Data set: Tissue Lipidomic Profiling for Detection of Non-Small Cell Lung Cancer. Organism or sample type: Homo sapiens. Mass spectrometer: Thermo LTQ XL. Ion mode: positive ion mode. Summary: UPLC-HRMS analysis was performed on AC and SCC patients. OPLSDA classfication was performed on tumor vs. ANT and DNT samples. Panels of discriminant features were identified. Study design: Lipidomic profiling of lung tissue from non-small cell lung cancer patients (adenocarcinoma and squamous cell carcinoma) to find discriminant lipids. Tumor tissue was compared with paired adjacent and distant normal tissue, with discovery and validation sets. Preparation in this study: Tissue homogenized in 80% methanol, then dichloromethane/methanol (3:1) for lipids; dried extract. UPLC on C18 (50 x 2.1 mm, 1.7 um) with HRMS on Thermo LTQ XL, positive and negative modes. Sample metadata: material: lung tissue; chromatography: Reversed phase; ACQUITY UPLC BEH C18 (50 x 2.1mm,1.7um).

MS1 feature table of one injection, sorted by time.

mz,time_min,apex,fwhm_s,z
257.144,0.49,4.2e6,9,-
226.021,0.53,4.3e6,10,-
192.037,0.53,3.6e6,13,-
201.931,0.53,3.5e6,9,-
154.057,0.53,3.3e6,7,-
218.209,0.56,4.6e6,13,-
273.133,0.56,4.5e6,11,-
164.027,0.56,3.9e6,11,-
200.066,0.56,3.5e6,8,-
160.033,0.56,3.4e6,9,-
297.190,0.56,3.2e6,11,-
286.948,0.56,2.8e6,9,-
229.977,0.59,4.4e6,12,-
250.175,0.59,3.7e6,9,-
197.099,0.59,3.2e6,16,-
177.023,0.59,2.6e6,13,-
196.981,0.59,2.3e6,11,-
148.110,0.62,3.2e6,10,-
290.265,0.66,4.1e6,15,-
191.074,0.66,3.7e6,20,-
336.246,0.66,3.4e6,9,-
444.303,0.68,4.4e6,9,-
344.275,0.68,4.1e6,7,-
120.064,0.68,3.3e6,23,-
288.286,0.71,4.0e6,9,-
113.089,0.71,1.9e6,11,-
119.084,0.75,4.1e6,9,-
189.158,0.75,3.4e6,15,-
412.336,0.78,4.5e6,18,-
401.282,0.78,4.4e6,13,-
321.256,0.78,4.2e6,14,-
191.177,0.78,3.6e6,14,-
373.231,0.78,3.4e6,10,-
532.379,0.78,3.1e6,8,-
142.025,0.78,2.8e6,41,-
400.302,0.81,4.1e6,10,-
337.270,0.81,3.9e6,10,-
258.276,0.81,3.3e6,10,-
440.353,0.81,3.2e6,10,-
444.327,0.85,3.8e6,8,-
291.249,0.88,4.6e6,10,-
396.341,0.88,4.4e6,10,-
422.321,0.92,3.6e6,14,-
406.325,0.92,2.3e6,16,-
222.027,0.92,2.3e6,12,-
550.441,0.98,4.4e6,18,-
530.318,1.09,3.7e6,10,-
254.245,1.12,4.5e6,18,-
534.447,1.19,4.2e6,10,-
506.319,1.22,3.7e6,12,-
151.060,1.25,3.0e6,14,-
314.338,1.46,2.8e6,10,-
508.334,1.63,3.7e6,12,-
509.374,1.63,3.6e6,10,-
175.118,1.70,3.7e6,86,-
308.292,1.76,2.1e6,14,-
630.189,1.97,4.3e6,6,-
151.060,1.97,2.9e6,31,-
769.541,2.05,4.4e6,11,-
725.514,2.05,3.6e6,7,-
325.319,2.08,4.2e6,11,-
747.527,2.08,4.2e6,12,-
703.501,2.16,4.4e6,11,-
358.365,2.16,2.6e6,8,-
293.282,2.18,3.9e6,7,-
615.452,2.25,3.9e6,10,-
151.061,2.25,2.0e6,9,-
407.330,2.29,3.3e6,23,-
312.315,2.31,3.1e6,16,-
457.442,2.37,3.4e6,8,-
571.427,2.39,3.5e6,11,-
549.413,2.43,2.9e6,10,-
385.349,2.43,2.5e6,13,-
162.112,2.45,2.6e6,27,-
368.424,2.50,4.3e6,13,-
151.061,2.54,3.9e6,28,-
564.437,2.54,3.0e6,12,-
538.421,2.56,4.2e6,12,-
172.133,2.68,1.7e6,12,-
538.143,2.70,4.2e6,10,-
130.159,2.78,4.0e6,24,-
102.128,2.78,2.1e6,8,-
368.424,2.84,2.7e6,20,-
586.466,2.93,3.8e6,7,-
407.331,2.99,3.7e6,22,-
774.557,3.03,3.9e6,6,-
624.443,3.11,3.4e6,15,-
204.122,3.13,2.6e6,8,-
123.055,3.19,2.0e6,16,-
162.112,3.21,1.9e6,9,-
632.462,3.27,4.0e6,7,-
884.538,3.27,3.6e6,13,-
407.331,3.31,3.4e6,21,-
385.272,3.33,3.6e6,6,-
102.128,3.33,2.1e6,9,-
327.252,3.46,3.6e6,5,-
130.159,3.46,2.7e6,25,-
548.405,3.58,4.3e6,20,-
612.161,3.60,3.4e6,7,-
228.195,3.60,2.9e6,12,-
536.502,3.60,2.9e6,8,-
102.128,3.60,2.7e6,9,-
522.390,3.64,3.9e6,15,-
819.513,3.68,3.0e6,12,-
123.055,3.68,2.0e6,16,-
801.501,3.72,3.5e6,11,-
151.061,3.78,2.1e6,15,-
777.500,3.89,3.3e6,11,-
802.587,3.93,3.7e6,9,-
924.553,3.95,3.9e6,7,-
385.348,3.97,4.2e6,76,-
647.501,3.97,4.0e6,13,-
311.256,3.97,1.8e6,11,-
790.543,4.03,3.7e6,9,-
465.342,4.05,3.7e6,13,-
228.194,4.07,1.8e6,11,-
753.499,4.09,4.5e6,14,-
826.588,4.09,4.2e6,9,-
776.515,4.09,2.6e6,7,-
151.060,4.09,1.9e6,12,-
284.293,4.11,3.0e6,8,-
430.373,4.19,4.5e6,12,-
650.530,4.19,3.7e6,9,-
807.557,4.19,3.2e6,8,-
690.500,4.21,3.2e6,19,-
750.559,4.23,2.5e6,5,-
900.552,4.25,3.9e6,13,-
671.465,4.26,3.0e6,7,-
280.261,4.26,2.8e6,18,-
876.548,4.30,3.7e6,15,-
340.289,4.30,2.3e6,11,-
803.512,4.38,3.2e6,18,-
766.529,4.38,3.0e6,8,-
721.576,4.42,4.2e6,7,-
185.055,4.48,2.1e6,12,-
815.550,4.50,3.1e6,9,-
723.530,4.54,2.7e6,13,-
716.514,4.58,4.1e6,19,-
159.039,4.58,2.6e6,9,-
757.537,4.60,4.2e6,7,-
772.539,4.60,3.4e6,11,-
283.279,4.66,2.3e6,11,-
363.284,4.66,2.2e6,11,-
840.578,4.67,4.3e6,8,-
256.260,4.70,2.5e6,11,-
764.533,4.71,3.9e6,8,-
884.525,4.71,3.2e6,8,-
768.543,4.73,3.4e6,8,-
706.547,4.75,4.5e6,9,-
520.502,4.75,3.5e6,6,-
682.552,4.75,2.7e6,9,-
774.524,4.77,3.7e6,9,-
339.340,4.77,3.0e6,12,-
834.517,4.79,3.1e6,7,-
743.530,4.85,3.9e6,22,-
778.523,4.89,3.1e6,7,-
201.635,4.89,2.5e6,10,-
793.544,4.91,4.5e6,15,-
805.541,4.93,3.5e6,6,-
764.529,4.95,3.7e6,7,-
363.282,4.96,4.1e6,13,-
882.587,5.19,4.3e6,14,1
816.577,5.21,3.2e6,9,-
861.537,5.31,4.5e6,21,-
811.519,5.31,3.7e6,8,-
879.566,5.33,3.4e6,9,-
714.497,5.33,2.8e6,14,-
778.525,5.33,2.5e6,5,-
786.516,5.45,4.6e6,18,-
772.515,5.47,3.3e6,19,-
828.540,5.52,3.5e6,19,-
751.557,5.62,4.4e6,8,-
510.481,5.64,4.4e6,8,-
492.470,5.70,4.3e6,7,-
175.888,5.74,4.2e6,14,-
776.569,5.78,3.3e6,8,-
536.496,5.83,4.1e6,10,-
707.577,5.93,3.5e6,12,-
195.636,5.93,2.9e6,15,-
863.614,5.97,3.5e6,10,-
791.528,6.01,4.4e6,17,-
159.039,6.11,4.1e6,59,-
189.636,6.16,3.9e6,22,-
540.527,6.34,3.7e6,9,-
185.073,6.34,2.5e6,10,-
100.507,6.41,2.3e6,25,-
103.110,6.47,3.1e6,10,-
860.604,6.51,4.1e6,10,-
756.543,6.68,3.5e6,19,-
185.054,6.84,3.1e6,16,-
575.494,6.97,3.0e6,16,-
338.336,6.99,3.3e6,14,-
103.110,6.99,3.1e6,42,-
720.571,7.01,3.8e6,25,-
806.557,7.05,4.0e6,14,-
822.586,7.07,3.6e6,23,-
775.584,7.07,3.2e6,13,-
102.090,7.09,3.6e6,14,-
906.586,7.15,4.4e6,21,-
863.550,7.18,3.4e6,32,-
